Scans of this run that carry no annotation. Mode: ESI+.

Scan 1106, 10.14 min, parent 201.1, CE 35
183.0 3
158.0 10
157.0 100
115.9 6

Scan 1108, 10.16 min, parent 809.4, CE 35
793.8 3
793.3 10
793.0 5
792.8 4
788.3 13
787.7 12
780.3 2
763.7 1
737.4 2
736.5 100
728.2 2
727.8 4
727.6 4
727.3 2
722.8 8
722.4 11
713.8 2
691.2 2
682.3 1
680.3 26
679.7 50
671.7 2
671.3 2
666.2 6
665.8 15
657.8 1
626.4 1
611.3 1
610.3 2
609.2 12
555.1 2
538.3 1
533.1 2
456.1 2
439.1 3
308.1 4

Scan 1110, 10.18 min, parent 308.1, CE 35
299.5 1
298.8 2
298.5 2
298.3 2
290.9 4
290.0 7
281.9 4
281.0 5
279.9 27
271.9 2
269.5 2
266.8 2
265.8 19
245.9 3
244.9 9
244.5 2
243.9 28
234.0 2
232.9 18
215.9 1
215.0 2
209.0 4
207.9 2
207.7 2
201.9 10
180.0 10
178.9 100
176.9 2
174.8 4
163.0 2
162.9 2
161.9 39
144.1 1
143.9 4
130.0 3
115.9 3

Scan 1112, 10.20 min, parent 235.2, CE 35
218.1 1
214.0 2
213.4 1
206.9 1
86.9 4
85.9 100

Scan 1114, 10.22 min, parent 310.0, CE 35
291.9 7
290.9 8
282.9 10
281.9 100
281.0 16
268.9 6
267.9 75
266.9 8
246.9 15
245.9 74
245.0 24
244.0 31
239.9 4
235.0 7
234.8 6
234.0 11
229.0 4
224.9 4
217.9 4
215.9 4
210.9 7
210.1 6
209.0 8
208.0 6
203.9 23
201.9 12
181.9 5
180.9 25
179.9 54
179.0 47
177.0 9
174.9 6
164.0 13
162.9 9
161.9 13
148.0 5

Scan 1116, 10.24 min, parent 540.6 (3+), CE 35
808.4 3
737.3 30
736.7 77
736.4 100
680.8 4
680.3 7
679.8 3
626.2 3
583.1 3
582.6 3
525.7 8
525.4 8
523.9 3
523.1 2
522.9 2
521.7 3
521.0 4
520.8 2
510.0 4
509.5 14
504.0 2
498.1 3
497.7 4
492.3 2
492.0 4
491.9 4
491.3 17
482.1 2
481.6 4
474.6 3
456.1 2
390.9 2
361.8 4
360.0 2
345.9 4
321.0 3

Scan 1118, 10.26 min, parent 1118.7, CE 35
1101.7 42
1101.3 100
1058.9 24
1044.0 42
1043.2 16
1037.0 43
1027.9 14
1018.4 19
1017.7 22
1002.8 29
998.5 15
995.8 14
982.0 15
968.8 17
963.5 24
957.5 19
956.5 45
955.6 24
940.1 18
935.0 21
908.0 10
905.8 32
898.7 12
856.4 11
819.6 24
818.9 15
811.7 22
799.2 17
797.8 29
792.8 13
779.1 19
777.8 10
763.9 13
731.7 15
665.3 11
345.9 16

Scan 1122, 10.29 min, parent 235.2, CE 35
217.0 2
216.1 1
87.0 5
86.0 100

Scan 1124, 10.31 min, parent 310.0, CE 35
293.1 6
292.9 8
292.1 11
291.1 15
290.8 8
288.3 5
283.0 10
281.9 73
280.9 10
280.8 9
267.8 46
246.9 14
246.7 13
246.0 53
244.9 15
243.9 27
234.9 19
233.9 32
233.0 6
210.0 5
209.2 7
209.0 7
204.9 6
203.8 14
202.8 6
201.9 17
181.9 5
180.9 84
179.9 99
179.0 100
176.8 9
174.9 9
163.9 26
162.9 26
161.9 30
143.9 6

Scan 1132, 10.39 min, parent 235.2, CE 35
216.9 2
216.0 1
189.1 2
179.1 2
86.9 5
86.0 100

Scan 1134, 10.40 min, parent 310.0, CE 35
293.0 2
292.0 7
291.0 12
283.0 4
282.8 5
281.9 40
280.9 5
268.9 3
267.9 26
266.8 3
246.9 7
246.0 31
245.0 12
244.0 11
235.0 10
234.0 21
233.0 9
216.0 2
209.2 2
208.9 3
208.1 2
208.0 2
203.9 14
201.9 6
181.9 4
180.9 90
180.0 100
179.0 94
176.9 3
174.9 3
163.9 16
162.9 22
161.9 20
145.8 2
145.0 4
144.0 3

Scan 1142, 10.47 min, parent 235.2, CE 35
216.9 1
215.7 1
87.0 6
85.9 100

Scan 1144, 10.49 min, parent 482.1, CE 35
441.8 3
440.9 1
439.9 8
408.1 1
407.1 2
406.9 2
367.9 1
353.9 5
353.0 50
319.1 1
309.0 10
308.0 100
250.0 2
233.0 2
180.0 1
178.9 13
161.9 3

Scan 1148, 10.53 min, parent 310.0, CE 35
292.2 6
291.9 5
291.0 13
282.9 11
281.9 100
280.9 13
273.0 4
268.9 8
267.9 71
266.9 12
246.9 19
246.0 71
245.0 22
244.0 36
239.8 3
235.0 7
234.0 15
233.1 7
224.9 4
211.1 6
211.0 7
210.0 5
209.0 9
208.0 7
203.9 26
202.9 4
201.9 16
182.0 4
180.9 40
180.0 63
179.0 49
176.9 8
174.9 5
164.0 9
163.0 15
161.9 14

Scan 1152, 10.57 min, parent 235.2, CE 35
218.1 1
179.0 1
86.9 6
85.9 100

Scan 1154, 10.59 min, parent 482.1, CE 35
462.9 1
441.9 3
439.9 5
407.0 5
354.0 6
353.0 53
309.0 11
308.0 100
249.9 2
233.0 2
179.0 16
161.9 3
143.9 1

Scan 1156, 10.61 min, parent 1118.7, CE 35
1101.6 97
1101.3 100
1101.1 48
1098.5 27
1080.5 29
1079.4 27
1072.9 23
1069.5 29
1043.6 11
1043.3 13
1037.7 11
1021.9 32
1021.3 18
1014.6 30
997.0 9
985.5 10
982.5 14
966.2 14
956.7 21
944.0 12
925.6 15
925.5 9
924.6 24
899.5 11
880.9 18
878.8 17
859.1 12
833.5 34
803.8 12
786.2 33
706.6 9
666.2 26
636.9 14
629.6 16
408.1 14
384.0 9

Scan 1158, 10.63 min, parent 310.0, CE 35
290.9 7
283.1 10
281.9 100
281.0 14
280.8 13
268.9 10
267.8 62
266.8 9
265.8 4
247.0 17
246.0 77
244.9 20
243.9 27
241.8 3
240.0 5
234.9 3
233.9 4
225.0 4
217.9 4
216.0 3
211.2 4
210.0 5
209.9 5
209.0 12
208.1 4
208.0 4
203.9 23
202.9 5
201.8 13
180.9 16
180.0 15
179.0 12
176.9 7
174.9 6
163.0 5
162.1 3

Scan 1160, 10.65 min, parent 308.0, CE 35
299.5 2
299.0 3
298.6 7
291.0 3
290.8 3
290.0 5
288.7 2
280.9 9
279.9 59
276.1 2
275.5 4
272.0 3
269.5 5
266.8 7
265.9 40
245.0 16
244.0 65
242.5 5
237.9 3
234.0 2
233.0 17
216.1 2
215.9 2
211.8 2
209.0 9
208.0 7
202.9 3
201.9 24
180.0 8
179.0 100
174.9 10
163.0 3
162.0 28
143.9 3
131.0 2
130.0 9

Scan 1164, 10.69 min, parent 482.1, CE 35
442.0 4
441.7 1
439.8 5
439.5 3
407.0 5
354.0 6
353.0 49
309.0 10
308.0 100
250.0 2
233.0 2
179.8 1
178.9 10
162.0 2

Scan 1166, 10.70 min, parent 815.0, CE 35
797.1 4
720.4 3
622.9 6
622.5 3
621.8 5
621.0 3
618.9 8
618.0 3
617.0 4
616.8 4
535.8 7
534.1 12
533.8 14
532.8 4
531.8 10
459.3 3
459.0 3
457.7 4
457.4 5
457.1 3
455.5 6
441.9 24
440.9 13
439.9 85
438.9 16
437.9 100
347.9 5
346.9 3
345.9 20
345.0 3
343.9 17
342.0 5
340.2 3
339.9 3
243.9 4
241.9 11

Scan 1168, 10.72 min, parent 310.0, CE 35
291.1 6
290.9 8
282.9 16
281.9 100
281.0 12
268.8 8
267.8 57
266.9 7
266.6 3
265.9 3
262.9 3
247.0 18
246.8 17
246.0 75
245.0 21
243.9 31
239.9 4
235.1 3
224.9 3
212.4 7
211.9 17
211.0 5
208.9 9
208.0 9
204.8 4
203.9 23
203.0 3
202.8 4
201.9 14
180.9 6
179.9 9
178.8 4
176.8 8
175.8 5
174.8 7
162.0 4

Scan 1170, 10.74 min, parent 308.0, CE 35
298.5 11
297.9 4
291.0 5
290.8 5
289.9 6
280.8 10
279.9 92
275.6 10
270.4 6
266.8 7
265.8 57
245.0 27
243.9 100
243.0 3
232.9 11
215.9 3
215.7 3
212.9 5
212.7 6
212.5 14
211.9 93
210.1 3
209.0 12
208.8 5
208.0 9
202.9 7
201.9 36
192.9 5
192.6 4
189.0 3
180.0 10
178.9 56
176.0 3
174.9 26
161.9 10
130.0 13

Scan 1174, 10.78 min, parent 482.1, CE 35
459.5 1
457.5 1
441.9 10
440.9 3
439.9 14
407.8 2
407.1 4
354.0 7
353.0 59
335.0 1
309.1 11
308.0 100
291.0 2
249.9 2
233.0 1
179.0 14
162.0 3

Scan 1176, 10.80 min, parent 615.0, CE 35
485.0 1
484.0 5
423.9 8
422.9 100
405.9 1
404.9 10
355.1 3

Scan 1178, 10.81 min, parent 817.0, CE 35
722.8 2
620.8 2
618.9 5
617.0 3
535.9 8
534.9 4
533.9 15
532.9 2
531.9 4
531.5 2
459.7 2
459.4 3
458.6 2
457.9 2
457.5 5
457.0 3
455.8 2
455.3 4
454.6 2
443.8 5
442.9 5
441.8 47
440.9 19
439.9 100
438.9 9
437.9 43
404.1 2
347.9 7
346.9 2
345.9 18
343.9 11
343.5 3
341.9 3
341.7 2
243.9 5
242.0 8

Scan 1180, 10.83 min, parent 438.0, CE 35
420.9 83
419.9 7
418.9 7
402.8 9
394.9 12
393.9 100
376.9 4
348.8 1
347.7 1
335.0 2
332.9 8
332.0 1
314.9 2
306.9 1
304.8 3
270.8 1

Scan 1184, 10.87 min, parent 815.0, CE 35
722.7 2
665.3 2
620.8 2
619.0 5
618.0 1
617.0 4
536.0 3
535.7 3
535.0 2
534.8 3
533.9 10
531.8 12
459.3 3
457.8 4
457.5 6
457.2 5
455.6 4
455.3 4
454.9 2
441.9 24
441.0 6
440.7 5
439.9 100
438.9 12
437.9 66
347.9 3
345.9 17
345.0 2
344.8 3
343.9 13
341.9 3
280.0 2
243.9 4
242.0 6
241.7 3
241.4 2

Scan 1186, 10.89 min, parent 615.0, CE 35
484.0 4
423.9 10
422.9 100
405.8 2
404.9 12
355.1 2

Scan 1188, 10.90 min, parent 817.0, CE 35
722.8 2
624.9 3
624.7 2
620.9 3
619.9 2
619.0 6
617.1 2
616.9 2
536.1 4
535.8 4
534.8 3
533.9 13
532.7 3
531.9 8
459.6 3
459.3 2
458.1 2
457.5 7
457.2 5
455.6 3
455.2 2
443.9 4
443.7 4
442.9 4
441.9 43
440.9 14
439.9 100
438.9 8
437.9 45
347.8 5
346.9 2
345.9 19
343.9 11
342.0 3
244.0 5
241.9 7

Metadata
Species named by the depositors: Lotus japonicus
Acquired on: LTQ-FT (Thermo Fisher Scientific)
This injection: tissue: stem; ecotype: B-129; organism: Lotus japonicus
Title: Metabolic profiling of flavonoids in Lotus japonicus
